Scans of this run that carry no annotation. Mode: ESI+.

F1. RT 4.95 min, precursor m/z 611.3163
MZ | 107.0852 | 111.0852 | 125.0976 | 143.1064 | 167.1004 | 171.1004 | 197.0800 | 211.0941 | 213.1114 | 227.1292 | 249.1017 | 423.1981 | 424.2004 | 437.2146 | 438.2217 | 439.2226 | 608.3362 | 609.3295
Abundance | 8 | 10 | 13 | 9 | 8 | 23 | 15 | 44 | 18 | 12 | 8 | 100 | 30 | 63 | 23 | 9 | 10 | 26

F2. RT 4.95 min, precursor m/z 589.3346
MZ | 97.1009 | 125.0958 | 139.0748 | 153.0908 | 157.0858 | 171.1017 | 189.1131 | 213.1125 | 227.1273 | 245.1393 | 365.1952 | 383.2069 | 397.2233 | 398.2281 | 401.2158 | 415.2352 | 553.2970 | 571.3102
Abundance | 13 | 42 | 20 | 19 | 17 | 46 | 11 | 51 | 100 | 16 | 13 | 32 | 17 | 11 | 48 | 18 | 17 | 17

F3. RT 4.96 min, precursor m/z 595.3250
MZ | 107.0460 | 107.0831 | 125.0948 | 139.0684 | 193.0845 | 207.0968 | 227.1233 | 293.1288 | 351.2135 | 377.1944 | 405.2116 | 407.1982 | 407.2466 | 408.2491 | 409.2507 | 463.2561 | 467.1765 | 593.3312
Abundance | 34 | 21 | 22 | 21 | 23 | 24 | 39 | 22 | 23 | 21 | 20 | 40 | 21 | 25 | 23 | 25 | 21 | 100

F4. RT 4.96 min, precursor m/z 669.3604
MZ | 109.0982 | 133.1005 | 135.1192 | 149.0947 | 184.0725 | 227.1291 | 227.1635 | 267.1209 | 268.1274 | 337.2257 | 351.2123 | 437.2236 | 493.2401 | 607.3080 | 650.3184 | 651.3110 | 666.3674 | 667.3283
Abundance | 26 | 30 | 29 | 27 | 39 | 26 | 26 | 51 | 26 | 26 | 26 | 44 | 43 | 27 | 34 | 28 | 33 | 100

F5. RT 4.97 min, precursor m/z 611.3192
MZ | 97.1043 | 107.0851 | 125.0967 | 171.1028 | 197.0804 | 211.0925 | 212.0982 | 213.1118 | 227.1289 | 401.2124 | 402.2215 | 423.1984 | 424.1978 | 425.2086 | 437.2165 | 438.2133 | 609.3214 | 609.3543
Abundance | 9 | 9 | 31 | 18 | 29 | 31 | 10 | 14 | 32 | 13 | 12 | 100 | 32 | 12 | 89 | 21 | 15 | 17

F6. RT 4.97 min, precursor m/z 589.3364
MZ | 97.1004 | 125.0957 | 139.0754 | 153.0917 | 157.0856 | 171.1015 | 213.1117 | 227.1271 | 228.1311 | 231.1239 | 245.1370 | 383.2067 | 384.2130 | 397.2213 | 401.2166 | 415.2316 | 553.2982 | 571.3095
Abundance | 20 | 25 | 21 | 21 | 18 | 35 | 57 | 100 | 18 | 13 | 13 | 31 | 16 | 13 | 42 | 18 | 14 | 15

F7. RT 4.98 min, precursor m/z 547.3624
MZ | 157.0834 | 189.1313 | 193.1166 | 213.1294 | 222.1145 | 227.1283 | 231.1169 | 245.1333 | 279.1513 | 303.1513 | 323.0545 | 323.2261 | 336.2870 | 429.2559 | 445.2774 | 491.2511 | 544.3554 | 545.3358
Abundance | 85 | 61 | 64 | 78 | 84 | 69 | 62 | 66 | 88 | 60 | 67 | 69 | 60 | 73 | 60 | 69 | 79 | 100

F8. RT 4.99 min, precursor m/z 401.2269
MZ | 62.9751 | 101.0591 | 102.0679 | 111.0430 | 112.0466 | 123.0789 | 129.0526 | 144.0630 | 147.0794 | 159.1175 | 165.1116 | 177.0857 | 183.1015 | 201.1115 | 202.1136 | 209.0511 | 219.1431 | 257.0648
Abundance | 9 | 57 | 9 | 100 | 14 | 16 | 13 | 9 | 12 | 11 | 9 | 13 | 48 | 52 | 10 | 10 | 10 | 11

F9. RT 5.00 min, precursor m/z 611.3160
MZ | 107.0834 | 123.0846 | 133.1005 | 152.1086 | 171.1016 | 197.0830 | 211.0927 | 212.0991 | 221.0786 | 227.1293 | 309.1731 | 327.8763 | 367.2005 | 387.2205 | 415.2243 | 423.1959 | 437.2125 | 609.3187
Abundance | 55 | 54 | 35 | 34 | 47 | 36 | 49 | 51 | 38 | 74 | 52 | 37 | 38 | 39 | 46 | 66 | 87 | 100

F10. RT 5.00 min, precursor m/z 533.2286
MZ | 105.0710 | 109.0615 | 117.0700 | 119.0497 | 121.0617 | 147.0810 | 159.0780 | 167.0690 | 197.0930 | 208.1194 | 227.1309 | 263.0959 | 267.1371 | 295.1302 | 504.2139 | 531.2875 | 531.3439 | 533.2263
Abundance | 34 | 44 | 30 | 33 | 30 | 38 | 51 | 57 | 41 | 34 | 46 | 37 | 43 | 69 | 30 | 100 | 44 | 38

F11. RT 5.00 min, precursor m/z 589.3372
MZ | 111.0811 | 125.0952 | 153.0887 | 157.0860 | 171.1026 | 177.0893 | 179.1049 | 227.1264 | 383.2055 | 399.2310 | 401.2260 | 402.2282 | 555.3289 | 569.3250 | 571.3388 | 587.3300 | 587.4031 | 589.3433
Abundance | 52 | 62 | 44 | 27 | 22 | 21 | 22 | 100 | 26 | 23 | 55 | 26 | 23 | 22 | 23 | 27 | 27 | 31

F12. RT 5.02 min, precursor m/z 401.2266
MZ | 46.9153 | 101.0603 | 102.0665 | 109.0635 | 109.1009 | 111.0432 | 112.0495 | 129.0551 | 133.1044 | 139.0778 | 169.1244 | 180.1767 | 183.0971 | 183.1545 | 201.1136 | 202.1130 | 207.0621 | 340.3288
Abundance | 22 | 53 | 22 | 20 | 36 | 98 | 28 | 52 | 21 | 22 | 20 | 20 | 23 | 20 | 100 | 42 | 21 | 22

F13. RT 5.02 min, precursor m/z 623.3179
MZ | 95.0855 | 105.0723 | 123.0796 | 125.0953 | 163.1168 | 209.0796 | 211.0927 | 227.1300 | 245.1376 | 351.1833 | 435.1974 | 436.2030 | 437.2140 | 438.2092 | 453.2015 | 621.3217 | 621.3758 | 621.4023
Abundance | 14 | 18 | 29 | 17 | 16 | 100 | 32 | 22 | 13 | 13 | 97 | 31 | 75 | 17 | 15 | 25 | 22 | 21

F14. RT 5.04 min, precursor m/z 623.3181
MZ | 109.1003 | 209.0780 | 209.1217 | 211.0889 | 307.1861 | 321.1628 | 337.2297 | 423.2183 | 435.2008 | 436.2010 | 437.2176 | 449.2195 | 455.2083 | 459.2740 | 607.3122 | 620.3817 | 621.3246 | 621.3354
Abundance | 28 | 57 | 33 | 58 | 26 | 29 | 26 | 27 | 100 | 31 | 42 | 26 | 26 | 27 | 26 | 56 | 62 | 51

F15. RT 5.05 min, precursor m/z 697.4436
MZ | 152.9460 | 227.1273 | 289.1722 | 290.2125 | 314.2123 | 349.1921 | 353.2192 | 367.2075 | 510.3356 | 511.3374 | 549.2192 | 621.4122 | 633.3665 | 651.3574 | 693.4478 | 695.3456 | 695.3885 | 695.4293
Abundance | 35 | 68 | 35 | 40 | 45 | 37 | 41 | 34 | 38 | 35 | 34 | 34 | 38 | 46 | 39 | 47 | 100 | 92

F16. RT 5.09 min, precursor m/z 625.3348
MZ | 107.0878 | 125.0974 | 157.0868 | 171.0997 | 189.1092 | 211.0937 | 227.1284 | 311.2093 | 333.2029 | 381.1906 | 415.2278 | 416.2348 | 421.2553 | 437.2123 | 438.2166 | 439.2222 | 622.3596 | 623.3218
Abundance | 6 | 15 | 4 | 16 | 4 | 47 | 28 | 4 | 6 | 5 | 12 | 6 | 5 | 100 | 21 | 5 | 9 | 8

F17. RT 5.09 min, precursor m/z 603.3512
MZ | 97.1024 | 107.0853 | 125.0958 | 153.0905 | 171.1015 | 172.1045 | 189.1108 | 227.1281 | 228.1314 | 245.1405 | 379.2113 | 397.2213 | 398.2263 | 415.2319 | 416.2351 | 549.2983 | 567.3145 | 585.3274
Abundance | 14 | 14 | 32 | 20 | 56 | 6 | 7 | 100 | 17 | 9 | 13 | 58 | 10 | 43 | 14 | 5 | 10 | 9

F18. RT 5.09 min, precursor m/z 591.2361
MZ | 123.0796 | 125.0976 | 137.0601 | 151.0779 | 157.0990 | 160.0533 | 163.0736 | 175.0755 | 188.0823 | 189.0914 | 203.1068 | 205.0494 | 227.1317 | 235.1194 | 247.0601 | 306.2059 | 588.3561 | 589.3267
Abundance | 18 | 15 | 100 | 22 | 16 | 22 | 18 | 28 | 14 | 33 | 28 | 60 | 17 | 14 | 39 | 13 | 13 | 33

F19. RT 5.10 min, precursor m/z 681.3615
MZ | 119.0882 | 121.0993 | 125.0950 | 131.0854 | 135.1200 | 171.1101 | 184.0737 | 211.0951 | 227.1281 | 267.1221 | 394.2384 | 437.2121 | 455.2230 | 493.2384 | 494.2436 | 679.3134 | 679.3705 | 679.4659
Abundance | 33 | 55 | 31 | 28 | 31 | 28 | 55 | 29 | 52 | 56 | 36 | 63 | 30 | 88 | 34 | 32 | 32 | 100

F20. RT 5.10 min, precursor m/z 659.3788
MZ | 107.0500 | 119.0852 | 125.0923 | 135.0799 | 135.1173 | 145.0999 | 153.0905 | 171.1011 | 184.1280 | 191.1100 | 209.1182 | 211.1454 | 227.1275 | 243.0316 | 261.0467 | 471.2578 | 545.3337 | 657.3638
Abundance | 28 | 39 | 35 | 35 | 30 | 37 | 27 | 47 | 33 | 27 | 44 | 27 | 100 | 33 | 34 | 36 | 31 | 40

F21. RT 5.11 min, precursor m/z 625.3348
MZ | 97.1010 | 107.0856 | 125.0967 | 126.1008 | 171.1004 | 193.0827 | 211.0942 | 212.0963 | 227.1291 | 228.1301 | 249.1096 | 381.1874 | 415.2311 | 437.2144 | 438.2169 | 439.2183 | 455.2283 | 623.3178
Abundance | 7 | 7 | 17 | 4 | 14 | 6 | 49 | 9 | 26 | 9 | 4 | 3 | 10 | 100 | 24 | 3 | 4 | 5

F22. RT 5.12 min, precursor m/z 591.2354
MZ | 117.0722 | 137.0597 | 145.0653 | 157.0673 | 175.0735 | 187.0750 | 187.1122 | 189.0923 | 190.0280 | 203.1113 | 205.0505 | 223.0938 | 249.1117 | 361.2359 | 407.2026 | 421.2188 | 588.3903 | 589.3314
Abundance | 42 | 93 | 39 | 43 | 65 | 42 | 45 | 40 | 50 | 40 | 100 | 36 | 46 | 41 | 72 | 37 | 39 | 84

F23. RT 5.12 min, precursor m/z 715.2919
MZ | 107.0836 | 117.0335 | 122.0364 | 137.0590 | 145.0284 | 146.0319 | 149.0595 | 174.0633 | 177.0543 | 178.0587 | 189.0888 | 247.0542 | 263.1100 | 295.1297 | 327.1480 | 342.2356 | 397.2167 | 713.3860
Abundance | 5 | 14 | 8 | 15 | 62 | 5 | 7 | 5 | 100 | 19 | 7 | 6 | 5 | 6 | 6 | 5 | 6 | 8

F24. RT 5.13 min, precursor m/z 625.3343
MZ | 97.1015 | 107.0857 | 109.0989 | 125.0951 | 193.0873 | 209.0890 | 211.0954 | 227.1302 | 249.1137 | 351.2111 | 415.2319 | 437.2144 | 438.2187 | 608.3521 | 622.3604 | 622.3957 | 623.3087 | 623.3456
Abundance | 10 | 11 | 12 | 31 | 11 | 13 | 48 | 32 | 10 | 11 | 16 | 100 | 30 | 12 | 11 | 12 | 13 | 16

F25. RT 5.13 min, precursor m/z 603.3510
MZ | 107.0857 | 125.0966 | 153.0932 | 171.0998 | 213.1098 | 227.1287 | 241.1400 | 245.1390 | 379.2078 | 397.2227 | 398.2242 | 415.2298 | 416.2369 | 567.3136 | 585.3280 | 586.3264 | 601.3361 | 603.3523
Abundance | 29 | 41 | 45 | 56 | 23 | 100 | 29 | 20 | 18 | 53 | 17 | 69 | 33 | 15 | 23 | 15 | 16 | 18

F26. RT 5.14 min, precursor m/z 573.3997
MZ | 98.0979 | 101.0954 | 119.1066 | 126.0912 | 143.1178 | 144.1217 | 171.0995 | 187.1065 | 227.1282 | 243.2054 | 261.2147 | 262.2186 | 269.1850 | 287.1961 | 288.2028 | 405.2949 | 429.3083 | 529.3990
Abundance | 16 | 14 | 17 | 17 | 100 | 12 | 10 | 12 | 12 | 15 | 23 | 8 | 10 | 99 | 37 | 16 | 12 | 14

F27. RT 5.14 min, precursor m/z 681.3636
MZ | 125.0940 | 163.1143 | 171.1062 | 184.0739 | 191.1075 | 197.0885 | 203.1053 | 211.0942 | 212.1000 | 215.1490 | 267.1207 | 455.2294 | 493.2383 | 494.2510 | 595.3731 | 678.3917 | 679.3412 | 679.4433
Abundance | 55 | 34 | 43 | 55 | 35 | 42 | 35 | 75 | 34 | 35 | 100 | 41 | 100 | 56 | 41 | 49 | 47 | 74

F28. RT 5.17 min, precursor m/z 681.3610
MZ | 113.0579 | 163.1118 | 184.0723 | 195.0943 | 219.1028 | 227.1265 | 280.1574 | 337.1922 | 353.2281 | 367.2095 | 409.2278 | 455.2657 | 493.2406 | 494.2557 | 678.3290 | 679.3624 | 679.4113 | 679.4526
Abundance | 37 | 42 | 100 | 41 | 36 | 72 | 55 | 58 | 39 | 60 | 71 | 40 | 44 | 37 | 40 | 75 | 60 | 55

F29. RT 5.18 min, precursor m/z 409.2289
MZ | 99.0673 | 105.0739 | 159.0409 | 163.0762 | 176.1017 | 197.1093 | 205.1266 | 211.0646 | 223.0938 | 224.1256 | 235.0873 | 273.1092 | 304.2327 | 308.1648 | 334.1863 | 337.1118 | 352.2965 | 357.2745
Abundance | 99 | 75 | 78 | 75 | 85 | 78 | 79 | 81 | 76 | 73 | 78 | 75 | 72 | 79 | 100 | 72 | 82 | 87

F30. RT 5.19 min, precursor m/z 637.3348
MZ | 107.0867 | 109.0995 | 131.0840 | 157.0979 | 223.0907 | 227.1248 | 289.1353 | 321.1980 | 335.2184 | 379.2143 | 413.2694 | 449.2128 | 451.2280 | 463.2309 | 521.2451 | 581.2426 | 634.3730 | 635.3640
Abundance | 38 | 23 | 23 | 22 | 23 | 25 | 21 | 22 | 21 | 21 | 26 | 60 | 21 | 21 | 21 | 29 | 21 | 100

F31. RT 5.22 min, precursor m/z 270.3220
MZ | 68.1000 | 69.0800 | 95.0880 | 97.0468 | 100.0673 | 119.0536 | 119.0927 | 128.9615 | 129.0655 | 136.0364 | 147.0427 | 158.1898 | 159.0809 | 159.1953 | 161.0562 | 183.1464 | 195.0347 | 205.0154
Abundance | 26 | 30 | 25 | 22 | 25 | 26 | 26 | 23 | 23 | 27 | 25 | 100 | 23 | 23 | 24 | 28 | 24 | 23

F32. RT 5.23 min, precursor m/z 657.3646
MZ | 119.0852 | 123.1228 | 125.0961 | 135.0799 | 149.0965 | 153.0927 | 171.1020 | 227.1272 | 246.1387 | 273.1452 | 331.1847 | 439.2298 | 469.2395 | 470.2408 | 654.3558 | 655.3201 | 655.3704 | 657.3633
Abundance | 19 | 21 | 51 | 18 | 25 | 19 | 29 | 100 | 19 | 18 | 20 | 19 | 46 | 24 | 43 | 18 | 21 | 27

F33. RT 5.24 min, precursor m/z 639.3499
MZ | 97.1014 | 105.0714 | 107.0954 | 121.0984 | 147.1134 | 199.1498 | 211.0944 | 225.1085 | 227.1245 | 264.1335 | 437.2155 | 438.2127 | 451.2334 | 451.3205 | 452.2244 | 610.7530 | 637.3177 | 637.3644
Abundance | 43 | 28 | 44 | 36 | 34 | 28 | 95 | 62 | 48 | 28 | 61 | 27 | 100 | 32 | 38 | 31 | 51 | 57

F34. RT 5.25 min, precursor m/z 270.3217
MZ | 56.0052 | 110.9784 | 143.0789 | 144.0678 | 156.1749 | 158.1888 | 165.0733 | 169.0624 | 175.1539 | 179.0361 | 224.0631 | 233.0670 | 235.0689 | 240.1389 | 255.3014 | 256.1028 | 256.1728 | 268.1567
Abundance | 54 | 52 | 43 | 45 | 65 | 100 | 45 | 54 | 43 | 61 | 64 | 47 | 65 | 55 | 42 | 54 | 55 | 48

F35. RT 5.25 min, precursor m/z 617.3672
MZ | 121.1014 | 122.1037 | 125.0962 | 135.0789 | 153.0914 | 171.1037 | 185.1160 | 227.1259 | 241.1416 | 242.1449 | 393.2239 | 397.2184 | 411.2369 | 429.2478 | 430.2473 | 599.3484 | 615.3550 | 617.3636
Abundance | 32 | 23 | 52 | 22 | 42 | 34 | 26 | 100 | 44 | 21 | 26 | 35 | 61 | 23 | 22 | 30 | 24 | 32

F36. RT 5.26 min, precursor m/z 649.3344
MZ | 185.1333 | 227.1274 | 249.1082 | 250.1134 | 285.1556 | 307.2369 | 336.2288 | 337.2334 | 405.1848 | 423.1973 | 439.2347 | 461.2035 | 462.2114 | 475.2291 | 591.3739 | 645.4052 | 647.3669 | 647.4045
Abundance | 26 | 21 | 100 | 38 | 23 | 26 | 24 | 26 | 27 | 25 | 25 | 33 | 25 | 30 | 22 | 28 | 61 | 68

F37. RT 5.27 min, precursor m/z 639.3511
MZ | 125.0980 | 133.1022 | 149.0955 | 165.0923 | 172.0986 | 211.0931 | 227.1316 | 250.1523 | 263.1595 | 393.2402 | 396.2113 | 437.2138 | 437.2713 | 451.2271 | 452.2363 | 475.2704 | 581.2433 | 637.3339
Abundance | 68 | 43 | 46 | 39 | 39 | 60 | 67 | 39 | 44 | 40 | 39 | 48 | 53 | 100 | 40 | 60 | 40 | 78

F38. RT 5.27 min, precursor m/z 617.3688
MZ | 119.0920 | 125.0958 | 149.0923 | 153.0902 | 171.1016 | 172.1030 | 185.1215 | 189.1102 | 213.1141 | 227.1259 | 241.1416 | 242.1412 | 245.1397 | 397.2191 | 411.2376 | 429.2428 | 501.2971 | 615.3523
Abundance | 45 | 73 | 38 | 44 | 37 | 38 | 60 | 46 | 43 | 100 | 34 | 41 | 37 | 34 | 64 | 61 | 51 | 51

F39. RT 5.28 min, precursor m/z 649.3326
MZ | 184.0729 | 193.1189 | 225.0524 | 247.0730 | 249.1144 | 253.0631 | 319.1917 | 333.2023 | 336.1923 | 337.2433 | 423.2025 | 433.2164 | 447.2516 | 566.3097 | 588.3691 | 646.3964 | 647.3376 | 647.4040
Abundance | 61 | 56 | 62 | 59 | 100 | 58 | 55 | 58 | 58 | 55 | 55 | 56 | 68 | 58 | 59 | 98 | 88 | 97

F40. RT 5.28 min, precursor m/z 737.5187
MZ | 107.0831 | 175.1102 | 179.0759 | 184.0723 | 187.1121 | 203.0697 | 251.0645 | 267.1217 | 291.1494 | 335.1867 | 349.1828 | 363.1736 | 409.2174 | 425.2648 | 518.5112 | 536.3103 | 734.4521 | 735.4346
Abundance | 58 | 53 | 66 | 55 | 54 | 54 | 51 | 58 | 62 | 62 | 59 | 63 | 68 | 54 | 59 | 54 | 52 | 100

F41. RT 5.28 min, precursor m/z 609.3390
MZ | 145.0975 | 149.0979 | 209.0298 | 209.0873 | 227.0666 | 307.1985 | 331.1359 | 336.1704 | 365.1963 | 421.2237 | 422.2244 | 423.2003 | 427.3554 | 435.2360 | 437.2120 | 441.2106 | 493.2446 | 607.3338
Abundance | 41 | 33 | 33 | 35 | 36 | 37 | 43 | 42 | 35 | 64 | 39 | 37 | 36 | 46 | 38 | 36 | 35 | 100

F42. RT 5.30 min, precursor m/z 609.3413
MZ | 161.0949 | 191.1028 | 193.1248 | 209.1125 | 226.0559 | 265.1534 | 275.1571 | 303.2380 | 335.2013 | 337.1060 | 338.1072 | 341.2430 | 353.1854 | 403.2382 | 435.2606 | 606.3550 | 607.3224 | 607.3375
Abundance | 26 | 35 | 26 | 33 | 28 | 38 | 28 | 32 | 25 | 100 | 33 | 25 | 37 | 26 | 35 | 45 | 62 | 35

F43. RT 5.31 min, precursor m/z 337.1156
MZ | 96.0523 | 105.0360 | 135.0479 | 137.1032 | 147.9848 | 158.1019 | 159.1162 | 160.9914 | 161.9937 | 178.9995 | 179.0282 | 180.0007 | 194.1167 | 199.0040 | 219.0873 | 235.1239 | 313.8426 | 315.8963
Abundance | 34 | 63 | 31 | 31 | 33 | 29 | 39 | 100 | 43 | 70 | 36 | 30 | 31 | 38 | 31 | 34 | 29 | 29

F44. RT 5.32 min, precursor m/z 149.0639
MZ | 93.0571 | 105.0329 | 106.0366 | 117.8588
Abundance | 8 | 100 | 9 | 7

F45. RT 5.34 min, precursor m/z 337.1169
MZ | 95.0803 | 105.0323 | 122.0889 | 149.0614 | 150.0701 | 157.1008 | 160.9992 | 165.9995 | 166.9900 | 178.9978 | 180.0124 | 184.0006 | 192.1407 | 208.1023 | 224.1644 | 282.6862 | 300.1571 | 335.2333
Abundance | 49 | 92 | 45 | 100 | 53 | 45 | 45 | 43 | 41 | 64 | 55 | 54 | 43 | 38 | 38 | 42 | 49 | 50

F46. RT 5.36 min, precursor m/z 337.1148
MZ | 92.9784 | 93.0033 | 94.0939 | 105.0268 | 109.0698 | 137.0589 | 143.0861 | 144.0893 | 146.1014 | 149.0583 | 152.0645 | 160.1161 | 163.1093 | 176.1079 | 224.0780 | 226.1038 | 275.1967 | 321.1382
Abundance | 63 | 52 | 62 | 60 | 53 | 54 | 51 | 58 | 58 | 100 | 59 | 51 | 52 | 58 | 53 | 52 | 59 | 52

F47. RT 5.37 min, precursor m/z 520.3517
MZ | 105.0677 | 124.9986 | 126.0001 | 165.1269 | 173.0992 | 173.1463 | 175.1144 | 184.0736 | 185.0812 | 207.1039 | 221.1584 | 228.1477 | 265.1364 | 265.1740 | 323.1119 | 337.1072 | 517.3241 | 518.3218
Abundance | 15 | 47 | 14 | 25 | 13 | 17 | 14 | 100 | 21 | 14 | 17 | 15 | 20 | 18 | 13 | 34 | 27 | 15

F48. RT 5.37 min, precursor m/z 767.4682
MZ | 135.1167 | 147.0813 | 166.0584 | 195.0971 | 211.0907 | 227.1322 | 337.1030 | 353.2197 | 363.2115 | 401.2145 | 411.2352 | 415.2413 | 499.2315 | 579.3514 | 595.3477 | 649.3458 | 723.4519 | 765.4216
Abundance | 34 | 32 | 35 | 34 | 40 | 44 | 36 | 33 | 40 | 33 | 67 | 42 | 35 | 51 | 59 | 35 | 33 | 100

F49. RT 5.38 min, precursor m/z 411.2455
MZ | 52.9727 | 101.8938 | 133.0769 | 148.1880 | 149.0923 | 153.0592 | 160.1211 | 167.0413 | 173.0756 | 173.0965 | 193.0885 | 201.0345 | 206.1332 | 211.0992 | 241.1908 | 313.1242 | 349.1792 | 409.2346
Abundance | 69 | 79 | 71 | 64 | 64 | 71 | 70 | 67 | 81 | 79 | 66 | 71 | 100 | 66 | 69 | 69 | 67 | 86

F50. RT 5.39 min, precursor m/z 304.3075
MZ | 55.0804 | 91.0533 | 92.0583 | 123.0178 | 130.0456 | 145.0576 | 159.1186 | 160.1060 | 173.0992 | 182.1091 | 189.0958 | 212.2378 | 213.2422 | 219.0460 | 274.1256 | 284.0283 | 288.1352 | 299.6885
Abundance | 11 | 34 | 11 | 10 | 10 | 14 | 13 | 11 | 11 | 14 | 15 | 100 | 21 | 11 | 12 | 11 | 12 | 16

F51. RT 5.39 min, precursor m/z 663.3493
MZ | 105.0704 | 107.0862 | 211.0932 | 213.1684 | 227.1284 | 231.1371 | 249.1088 | 249.1485 | 250.1098 | 274.1684 | 337.1085 | 351.1791 | 351.2183 | 437.2163 | 475.2281 | 476.2308 | 661.3446 | 661.3846
Abundance | 23 | 20 | 38 | 21 | 40 | 21 | 67 | 24 | 41 | 23 | 30 | 27 | 21 | 55 | 100 | 26 | 22 | 35

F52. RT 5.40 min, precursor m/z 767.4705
MZ | 121.0999 | 131.0803 | 167.1030 | 227.1242 | 239.1260 | 245.1383 | 353.2267 | 393.2599 | 411.2345 | 437.2137 | 438.2220 | 439.2242 | 463.2176 | 579.3419 | 581.3547 | 595.3294 | 597.3485 | 765.4225
Abundance | 39 | 52 | 42 | 46 | 36 | 38 | 35 | 40 | 100 | 48 | 37 | 36 | 38 | 87 | 41 | 41 | 36 | 96

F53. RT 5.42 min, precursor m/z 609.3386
MZ | 123.0774 | 149.0947 | 155.1045 | 179.1044 | 195.0954 | 227.1254 | 321.2271 | 337.1018 | 338.1096 | 339.2415 | 421.2201 | 422.2242 | 437.2146 | 483.2500 | 593.3337 | 606.3556 | 607.3401 | 607.3957
Abundance | 57 | 47 | 40 | 42 | 39 | 57 | 29 | 50 | 32 | 100 | 68 | 46 | 31 | 28 | 32 | 45 | 79 | 33

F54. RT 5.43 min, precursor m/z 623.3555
MZ | 107.0851 | 147.0804 | 147.1174 | 163.0711 | 171.1010 | 209.1160 | 251.0834 | 268.1562 | 309.1126 | 336.2214 | 389.2437 | 435.2337 | 437.2151 | 609.3185 | 620.3873 | 621.3196 | 621.3679 | 621.4078
Abundance | 43 | 28 | 30 | 36 | 37 | 41 | 26 | 30 | 29 | 30 | 27 | 100 | 83 | 39 | 34 | 32 | 32 | 26

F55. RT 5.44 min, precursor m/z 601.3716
MZ | 123.1178 | 125.0965 | 151.1071 | 167.1107 | 171.0987 | 199.1483 | 227.1284 | 277.1782 | 319.1917 | 337.1064 | 389.1849 | 397.2226 | 398.2421 | 413.2521 | 447.2307 | 599.3098 | 599.3661 | 601.3768
Abundance | 26 | 53 | 20 | 24 | 46 | 19 | 100 | 19 | 20 | 23 | 21 | 24 | 26 | 20 | 20 | 26 | 24 | 33

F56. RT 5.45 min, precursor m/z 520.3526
MZ | 98.9841 | 104.1065 | 124.9993 | 145.0986 | 166.0625 | 181.0239 | 184.0730 | 185.0737 | 249.1504 | 258.1172 | 267.1478 | 337.2728 | 351.2074 | 375.1813 | 465.2701 | 502.3288 | 517.3087 | 518.3123
Abundance | 4 | 15 | 30 | 5 | 6 | 4 | 100 | 10 | 5 | 5 | 6 | 5 | 4 | 4 | 4 | 4 | 7 | 7

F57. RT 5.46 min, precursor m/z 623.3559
MZ | 107.0854 | 123.0774 | 125.1030 | 197.1120 | 223.1294 | 227.1276 | 251.1528 | 261.1621 | 307.1553 | 309.1570 | 365.1539 | 365.2384 | 367.1509 | 433.2444 | 437.2103 | 453.2609 | 620.3693 | 621.3708
Abundance | 95 | 74 | 61 | 55 | 53 | 57 | 49 | 53 | 74 | 66 | 56 | 53 | 63 | 64 | 51 | 54 | 61 | 100

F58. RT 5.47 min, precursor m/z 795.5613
MZ | 139.0852 | 193.0845 | 195.0625 | 195.0986 | 196.1389 | 227.1259 | 278.1904 | 287.1302 | 325.0845 | 455.2583 | 483.2678 | 563.3962 | 611.3444 | 733.1147 | 791.4556 | 792.4447 | 793.4302 | 793.4729
Abundance | 40 | 43 | 39 | 39 | 41 | 50 | 39 | 41 | 40 | 39 | 70 | 45 | 41 | 41 | 43 | 68 | 78 | 100

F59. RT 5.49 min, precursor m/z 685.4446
MZ | 123.0774 | 123.1195 | 139.0707 | 147.1151 | 165.0922 | 219.1413 | 223.1484 | 227.1249 | 265.1395 | 297.1479 | 313.1726 | 337.2103 | 381.2696 | 439.2512 | 463.2518 | 495.2692 | 499.2847 | 683.4119
Abundance | 45 | 46 | 55 | 50 | 44 | 47 | 45 | 59 | 45 | 43 | 49 | 56 | 45 | 45 | 50 | 44 | 47 | 100

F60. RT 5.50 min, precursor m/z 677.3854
MZ | 109.0283 | 125.0961 | 133.1009 | 145.0970 | 177.0556 | 183.1087 | 189.0903 | 215.1429 | 263.1745 | 337.1042 | 365.2252 | 369.2357 | 425.2711 | 491.2830 | 515.3171 | 517.3270 | 675.3326 | 675.4061
Abundance | 32 | 33 | 39 | 36 | 36 | 35 | 35 | 49 | 33 | 36 | 42 | 38 | 32 | 33 | 100 | 33 | 58 | 42

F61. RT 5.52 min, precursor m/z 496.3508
MZ | 49.0267 | 105.0728 | 123.0532 | 124.9991 | 135.0803 | 166.0661 | 184.0731 | 185.0762 | 186.0754 | 193.1149 | 194.1665 | 211.1367 | 233.1554 | 309.2060 | 403.7959 | 451.2437 | 493.2973 | 494.3167
Abundance | 4 | 7 | 4 | 16 | 4 | 6 | 100 | 11 | 4 | 6 | 4 | 4 | 4 | 4 | 4 | 5 | 4 | 8

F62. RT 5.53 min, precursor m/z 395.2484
MZ | 97.1057 | 111.0769 | 112.9712 | 119.1015 | 145.0970 | 166.1240 | 206.2189 | 207.0307 | 217.0756 | 221.1141 | 252.0866 | 259.1446 | 267.1803 | 291.1982 | 296.2950 | 362.2988 | 377.2267 | 395.2437
Abundance | 14 | 15 | 13 | 14 | 21 | 18 | 13 | 13 | 13 | 16 | 13 | 15 | 13 | 16 | 94 | 12 | 14 | 100

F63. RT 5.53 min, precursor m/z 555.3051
MZ | 98.9837 | 107.0900 | 108.0711 | 109.1015 | 125.0265 | 145.0970 | 145.9716 | 155.0122 | 185.1283 | 233.1460 | 251.1812 | 272.1669 | 296.0164 | 401.2305 | 535.3211 | 553.2597 | 553.3251 | 553.3644
Abundance | 64 | 33 | 21 | 25 | 20 | 29 | 20 | 100 | 29 | 22 | 30 | 22 | 22 | 23 | 24 | 23 | 34 | 26

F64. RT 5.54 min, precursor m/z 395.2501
MZ | 105.0697 | 109.1073 | 113.0642 | 143.0979 | 149.0933 | 151.1145 | 154.0276 | 167.0670 | 179.0653 | 184.0895 | 199.9926 | 206.1417 | 227.1425 | 231.0524 | 275.1769 | 277.1928 | 296.2922 | 348.3176
Abundance | 14 | 12 | 13 | 15 | 13 | 14 | 13 | 22 | 13 | 12 | 13 | 13 | 13 | 13 | 14 | 13 | 100 | 13

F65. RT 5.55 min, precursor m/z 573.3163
MZ | 98.9819 | 121.0986 | 123.1149 | 125.0938 | 133.1021 | 155.0110 | 171.1060 | 187.1320 | 203.1846 | 227.1318 | 313.2729 | 313.3223 | 314.2802 | 315.2742 | 319.2109 | 333.2024 | 570.3838 | 571.3566
Abundance | 16 | 16 | 14 | 23 | 13 | 22 | 14 | 15 | 12 | 16 | 100 | 13 | 26 | 12 | 13 | 13 | 24 | 21

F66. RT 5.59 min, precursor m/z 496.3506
MZ | 104.1075 | 105.1106 | 119.0863 | 124.9993 | 145.1032 | 166.0602 | 181.0252 | 184.0731 | 185.0759 | 186.0819 | 227.1727 | 264.1304 | 313.2718 | 354.0493 | 423.2580 | 478.3325 | 479.3327 | 494.3134
Abundance | 9 | 3 | 3 | 20 | 3 | 3 | 2 | 100 | 11 | 3 | 3 | 2 | 6 | 2 | 2 | 8 | 4 | 2

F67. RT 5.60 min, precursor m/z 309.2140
MZ | 69.0271 | 95.0842 | 96.0933 | 105.0670 | 114.1112 | 117.8418 | 119.0820 | 123.0434 | 125.8462 | 127.9947 | 142.0823 | 145.0984 | 151.0730 | 165.0929 | 183.0792 | 193.1226 | 194.1230 | 265.1624
Abundance | 13 | 20 | 14 | 13 | 12 | 12 | 14 | 42 | 15 | 13 | 12 | 12 | 15 | 21 | 12 | 100 | 23 | 11

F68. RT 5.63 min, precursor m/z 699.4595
MZ | 109.0608 | 141.0902 | 157.1014 | 165.0934 | 165.1298 | 185.1001 | 227.1305 | 261.1837 | 331.1723 | 387.2330 | 421.2067 | 467.2111 | 471.2172 | 511.3395 | 651.3163 | 654.4362 | 681.4258 | 697.4265
Abundance | 38 | 39 | 41 | 43 | 33 | 31 | 37 | 33 | 38 | 42 | 43 | 32 | 38 | 37 | 41 | 40 | 31 | 100

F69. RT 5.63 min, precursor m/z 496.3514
MZ | 91.9744 | 98.9834 | 104.1060 | 124.0744 | 124.9997 | 166.0640 | 184.0730 | 185.0762 | 185.1217 | 210.0950 | 253.1928 | 258.1064 | 273.1552 | 301.0914 | 313.2753 | 437.2074 | 478.3314 | 479.3282
Abundance | 2 | 6 | 11 | 2 | 32 | 7 | 100 | 10 | 2 | 2 | 2 | 4 | 3 | 3 | 6 | 3 | 4 | 4

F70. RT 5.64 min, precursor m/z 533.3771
MZ | 109.0668 | 139.0440 | 152.1037 | 154.0030 | 167.1082 | 187.1089 | 198.1185 | 202.9649 | 207.0994 | 225.1122 | 261.1131 | 285.2228 | 305.2464 | 419.2865 | 456.2804 | 512.1327 | 531.2877 | 531.3702
Abundance | 67 | 38 | 38 | 39 | 58 | 52 | 39 | 44 | 41 | 37 | 66 | 41 | 39 | 51 | 42 | 44 | 57 | 100

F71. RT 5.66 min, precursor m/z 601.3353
MZ | 101.0606 | 111.0440 | 129.0544 | 147.0773 | 149.0987 | 165.0865 | 173.1281 | 183.1032 | 201.1115 | 255.1637 | 275.1928 | 291.1926 | 308.0973 | 319.2267 | 329.1569 | 331.1843 | 401.2192 | 599.3488
Abundance | 48 | 95 | 34 | 15 | 13 | 14 | 13 | 46 | 100 | 16 | 13 | 21 | 13 | 24 | 18 | 22 | 29 | 15

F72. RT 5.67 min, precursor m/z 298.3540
MZ | 96.0874 | 115.0500 | 150.0579 | 156.1770 | 158.1887 | 159.2000 | 179.0574 | 184.2050 | 186.0510 | 186.2221 | 187.2246 | 189.0822 | 213.0912 | 242.7593 | 251.9982 | 258.0159 | 270.1302 | 296.2560
Abundance | 26 | 34 | 27 | 26 | 92 | 33 | 27 | 46 | 25 | 100 | 27 | 28 | 25 | 28 | 27 | 29 | 26 | 29

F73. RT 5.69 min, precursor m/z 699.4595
MZ | 95.0861 | 107.0831 | 125.1035 | 149.0936 | 165.1091 | 175.1092 | 261.1461 | 282.2116 | 407.3042 | 417.2435 | 441.2293 | 493.3256 | 511.3432 | 512.3434 | 663.4334 | 681.4276 | 696.3986 | 697.4346
Abundance | 26 | 23 | 23 | 23 | 19 | 23 | 21 | 26 | 21 | 19 | 20 | 20 | 100 | 75 | 20 | 41 | 21 | 38

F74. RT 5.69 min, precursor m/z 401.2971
MZ | 105.0686 | 107.0858 | 109.1031 | 130.0638 | 158.0669 | 181.7766 | 190.9957 | 197.1317 | 206.8048 | 234.1370 | 245.0731 | 246.1327 | 246.1764 | 273.0962 | 283.2616 | 284.2677 | 296.2945 | 399.2375
Abundance | 31 | 26 | 28 | 29 | 26 | 27 | 31 | 32 | 34 | 31 | 31 | 30 | 30 | 28 | 100 | 41 | 36 | 33

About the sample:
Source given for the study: LapTop
Acquired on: maXis
Study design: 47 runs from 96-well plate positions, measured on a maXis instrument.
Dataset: LapTop v2
